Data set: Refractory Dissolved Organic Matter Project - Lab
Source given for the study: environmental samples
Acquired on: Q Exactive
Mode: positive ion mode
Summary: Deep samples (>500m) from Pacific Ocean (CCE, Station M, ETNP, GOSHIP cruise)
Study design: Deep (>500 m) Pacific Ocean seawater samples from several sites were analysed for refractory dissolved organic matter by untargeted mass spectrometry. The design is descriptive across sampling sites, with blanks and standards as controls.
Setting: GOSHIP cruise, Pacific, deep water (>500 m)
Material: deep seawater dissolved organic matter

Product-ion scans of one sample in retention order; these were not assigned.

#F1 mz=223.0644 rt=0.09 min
strong (>30%): 223.0620
medium (5-30%): 74.9867 81.0582 89.0870 89.9058 122.8473 134.0334 145.9720 163.0742 177.0542 177.0911 178.7980 181.0855 205.0858 205.1199

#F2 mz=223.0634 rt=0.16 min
strong (>30%): 223.0615
medium (5-30%): 52.9136 60.9044 80.9441 83.8909 86.0936 149.0598 154.1290 159.0800 163.0746 177.0535 177.0904 181.0862 195.0641 195.1164 205.0851 214.9862

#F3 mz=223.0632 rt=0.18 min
strong (>30%): 223.0613
medium (5-30%): 103.0264 123.1091 177.0905 187.2330 195.0652 205.1224

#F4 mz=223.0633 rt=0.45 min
strong (>30%): 223.0608
medium (5-30%): 55.9702 78.9933 109.8449 111.0441 135.0798 137.9299 149.9956 163.0750 165.1621 177.0540 177.0887 191.1044 196.0106 205.0848 219.8745

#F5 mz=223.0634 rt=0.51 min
strong (>30%): 223.0621
medium (5-30%): 73.9841 106.9399 109.9090 111.8431 124.9002 145.1024 163.0741 177.0535 177.0899 181.0844 205.0856 207.0306

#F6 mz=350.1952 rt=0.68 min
strong (>30%): 350.1957
weak (<5%): 180.1003 258.1108 286.1068 304.1212 304.1531 305.1117 306.1705 314.1035 314.1384 318.0992 318.1354 332.1147 332.1537 332.1866 333.1102 333.1443

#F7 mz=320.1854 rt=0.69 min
strong (>30%): 320.1878
weak (<5%): 80.0452 200.9097 274.1094 274.1469 302.1078 302.1430 302.1756 318.2912

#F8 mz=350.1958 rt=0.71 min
strong (>30%): 350.1951
weak (<5%): 68.9337 69.9208 72.9843 83.0054 107.0941 114.0394 258.1136 280.1019 290.0999 304.0807 304.1183 304.1564 304.1867 318.0992 318.1335 332.1135 332.1480 332.1843

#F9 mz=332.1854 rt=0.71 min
strong (>30%): 332.1859
weak (<5%): 70.0479 83.0352 124.9727 147.1908 170.0804 286.1113 286.1471 290.1358 304.1542 314.1396 314.1736

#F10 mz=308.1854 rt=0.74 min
strong (>30%): 308.1864
weak (<5%): 60.0445 60.0603 102.8488 126.9515 171.8082 234.1119 236.1097 248.0941 264.1263

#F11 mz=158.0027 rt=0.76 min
strong (>30%): 125.0020
medium (5-30%): 97.0070 106.9914 148.0180 158.0023
weak (<5%): 130.0074

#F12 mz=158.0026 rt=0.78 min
strong (>30%): 125.0021
medium (5-30%): 97.0071 106.9915 148.0181 158.0025
weak (<5%): 130.0076 143.0126

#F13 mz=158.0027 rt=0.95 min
strong (>30%): 125.0021
medium (5-30%): 97.0071 106.9915 158.0024
weak (<5%): 130.0075 143.0128 148.0180

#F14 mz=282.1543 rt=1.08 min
strong (>30%): 73.0971 82.9655 90.1160 104.0966 123.1195 171.8775 193.9065 219.1291 222.0769 236.0916 236.1290 243.2748 264.0860 264.1236 264.1587
medium (5-30%): 58.9461

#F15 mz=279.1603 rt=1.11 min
strong (>30%): 149.0229 219.1011 234.1114 251.1035 261.0876 261.1221
medium (5-30%): 55.0619 162.8727 167.9959 191.1046 215.1045 219.0794 235.7809 247.1060 262.1073

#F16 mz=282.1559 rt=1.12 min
strong (>30%): 236.0932 250.1063 264.0858 264.1207
medium (5-30%): 152.8475 197.8356 215.8924 228.8690

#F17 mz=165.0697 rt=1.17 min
strong (>30%): 165.0690
weak (<5%): 61.0084 82.0834 97.0746 109.0646 109.1008 119.0846 121.8685 123.0797 135.9052 137.0227 137.0594 137.0953 147.0431 147.0802 155.0416 155.8868

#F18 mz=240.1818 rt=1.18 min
strong (>30%): 89.0595 149.8171 149.8539 157.7986 157.8108 162.8133 173.9172 180.0648 195.1226 195.2342 216.8335 222.0774 222.1118

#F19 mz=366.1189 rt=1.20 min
strong (>30%): 321.1074 349.1024 349.1384
medium (5-30%): 94.9960 97.8603 102.8788 138.0301 152.0224 182.8371 303.0926 305.1114 321.1424 331.1280 350.0865 350.1296

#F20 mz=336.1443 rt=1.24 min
strong (>30%): 291.0977 291.1358 319.0931 319.1292
medium (5-30%): 60.0864 112.8576 115.8394 162.8696 198.8179 201.2363 247.1074 248.9999 273.0843 277.1180 279.7928 290.0568 301.0787

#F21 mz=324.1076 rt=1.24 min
strong (>30%): 279.1006 279.1348 289.1199 307.0945 307.1300
medium (5-30%): 89.8659 106.0281 148.9252 185.0306 185.0462 191.1062 236.0933 262.1102 280.1189 307.1567

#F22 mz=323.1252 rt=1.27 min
strong (>30%): 323.1233
medium (5-30%): 277.1175 279.1339 291.0963 305.1120
weak (<5%): 76.8772 83.0844 95.1329 105.1275 143.0350 186.1338 196.0681 221.0810 224.8899 231.0995 235.1319 263.1003 278.1008 279.0951 286.7379 288.0855 299.1757 305.1443 306.0958

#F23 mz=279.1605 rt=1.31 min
strong (>30%): 149.0230 251.1050 261.1260
medium (5-30%): 53.0177 54.0159 55.9999 58.0411 72.0241 79.8927 80.0118 85.9466 98.0793 122.1290 123.8326 123.8589 137.1573 140.0699 216.1033 234.1122 237.0900 247.1098

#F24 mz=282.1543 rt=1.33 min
strong (>30%): 105.0052 107.9406 121.8484 132.9983 139.9477 146.0614 162.0810 216.9597 222.0760 236.0911 246.1129 264.0860 264.1225
medium (5-30%): 87.0438

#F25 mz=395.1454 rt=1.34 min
strong (>30%): 377.1336 395.1445
medium (5-30%): 57.8888 96.9672 167.0805 204.8364 222.8319 288.1185 303.0912 303.3618 313.1047 331.0841 331.1243 333.1049 335.1219 339.1556 349.0953 349.1364 350.1253 359.0816 363.1162 377.0932 377.1732 385.0371

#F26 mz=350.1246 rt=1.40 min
strong (>30%): 305.1132 333.1091 333.1441
medium (5-30%): 59.9146 65.8902 67.9816 73.0175 108.0844 187.2260 188.1078 231.1021 247.1067 277.1193 291.0966 305.0746 305.1446 306.1005 315.0933

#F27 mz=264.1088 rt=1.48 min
strong (>30%): 126.0548 246.0732 246.1120
medium (5-30%): 51.0484 64.0461 150.9317 177.9240 192.0338 233.8492

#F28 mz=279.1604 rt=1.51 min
strong (>30%): 149.0229 233.0940 251.1039 261.0872 261.1246
medium (5-30%): 53.0557 61.0806 64.0196 69.8775 70.9332 74.0649 88.0954 121.9213 125.8812 145.8850 167.0345 197.0547 197.2275 207.2651 219.1011 219.1371 219.8106 234.1115 261.1845 262.1094

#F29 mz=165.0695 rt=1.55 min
strong (>30%): 165.0691
weak (<5%): 57.0281 59.0773 61.0922 83.9969 103.0111 109.1008 119.0851 119.1221 122.9191 123.0800 137.0596 137.0956 141.0649 141.9780 147.0804

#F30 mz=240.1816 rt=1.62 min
strong (>30%): 89.0593 97.1170 110.9631 133.0856 137.9577 160.8438 185.0012 190.1582 194.1178 195.1230 208.0601 222.0760 222.1132 222.1505
medium (5-30%): 65.0611 132.0971 215.1318

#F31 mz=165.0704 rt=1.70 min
strong (>30%): 165.0690
weak (<5%): 70.9773 94.9696 109.0639 109.1009 119.0852 123.0800 123.8550 137.0589 137.0956 147.0801 162.8801 162.9202

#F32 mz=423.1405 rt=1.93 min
strong (>30%): 345.1109 359.1214 363.1207 377.1357 387.1205 391.1155 405.1276
medium (5-30%): 70.9822 85.9096 114.8427 148.9946 159.1165 159.8840 166.1474 200.0859 225.0914 241.8424 257.0809 283.0953 288.1226 298.2657 316.1176 331.1204 333.1130 349.1028 359.0807 373.1049 379.1479 405.0891 405.1689

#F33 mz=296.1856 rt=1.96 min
strong (>30%): 251.1045 279.0977 279.1329 280.1183
medium (5-30%): 51.0253 59.9281 131.9762 140.0697 147.0792 214.7544 234.1119 235.1061 236.0907 241.1210 251.1382 252.0859 252.1207 253.1180 261.1216 265.1181 269.0810 269.1164 280.0772

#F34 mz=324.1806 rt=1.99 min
strong (>30%): 235.1072 279.1325 307.0953 307.1302
medium (5-30%): 60.0237 80.8912 117.9321 141.1880 152.0695 164.0702 164.1074 178.0864 191.0691 193.0971 205.0494 208.0964 221.0933 221.1298 226.0205 236.1291 237.0890 246.1124 253.1180 261.1230 262.1094 263.1385 265.1188 279.0985 280.1156 283.1331 289.1197 290.1031 293.1103 297.1123 307.1671 308.1115

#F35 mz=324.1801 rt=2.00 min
strong (>30%): 235.1083 253.1170 279.1330 307.1280 308.1134
medium (5-30%): 135.0431 182.0793 185.0930 193.0953 194.0788 195.0638 212.0895 220.0947 224.1226 235.1441 236.0913 237.0864 238.1055 246.1090 251.1036 261.1232 262.1062 263.1375 264.0864 264.1218 265.1184 279.0972 280.1174 281.1148 281.1473 289.1161 290.1004 293.1111 297.1104 307.0944 307.1645

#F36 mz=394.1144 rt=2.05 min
strong (>30%): 335.1243 349.1403 363.1190 377.0966 377.1351
medium (5-30%): 74.8733 86.0874 111.0432 118.9136 131.0741 149.9977 177.0164 180.7839 192.0642 237.9182 247.0954 299.9613 305.1505 306.0966 313.1161 317.1128 319.1285 321.1058 331.0883 331.1287 332.1155 333.1441 345.1088 349.1028 350.1261 353.1352 359.0862 359.1231 363.1540 372.8322 377.1735

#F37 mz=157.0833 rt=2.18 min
strong (>30%): 157.0829
weak (<5%): 51.9379 54.9307 78.9455 89.0378 92.0005 111.0801 116.9139 126.9543 129.0687 133.9492 133.9732 142.0761 144.9647 151.9594

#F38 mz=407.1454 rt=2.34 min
strong (>30%): 389.1357 407.1400
medium (5-30%): 333.1055 343.1265 345.1448 347.1205 357.1117 361.1003 361.1407 363.1571 371.1259 375.1162 389.0927 389.1725
weak (<5%): 123.9890 207.0785 223.1102 237.1237 247.0469 255.0651 255.1014 317.1099 325.1147 329.1142 343.0862 343.1649 347.0880 362.1267 363.1113 363.9666 365.1316 372.1070 375.0798 375.1569 379.1513 400.6800

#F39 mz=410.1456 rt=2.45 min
strong (>30%): 333.1068 347.1207 351.1173 365.1354 375.1194 379.1123 393.1259 393.1743
medium (5-30%): 61.9212 65.8918 124.0749 208.0591 248.0023 258.2622 273.0749 287.0933 307.1285 317.1875 319.0902 319.1260 321.1422 329.1053 337.1025 337.1370 347.0788 348.1065 361.0998 361.1363 365.1724 366.1171 376.1019 376.1404

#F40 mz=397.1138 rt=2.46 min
strong (>30%): 320.1139 334.1286 352.1015 352.1395 362.1237 366.1190 380.1309 380.1742
medium (5-30%): 50.0325 76.0982 202.1200 256.7795 267.8192 274.1106 278.1033 302.1007 306.0978 308.1145 316.0848 317.1032 320.0779 323.6580 324.1109 334.0936 338.0850 348.1055 353.1313 362.1615 366.0793 372.3477 380.0976 381.1202
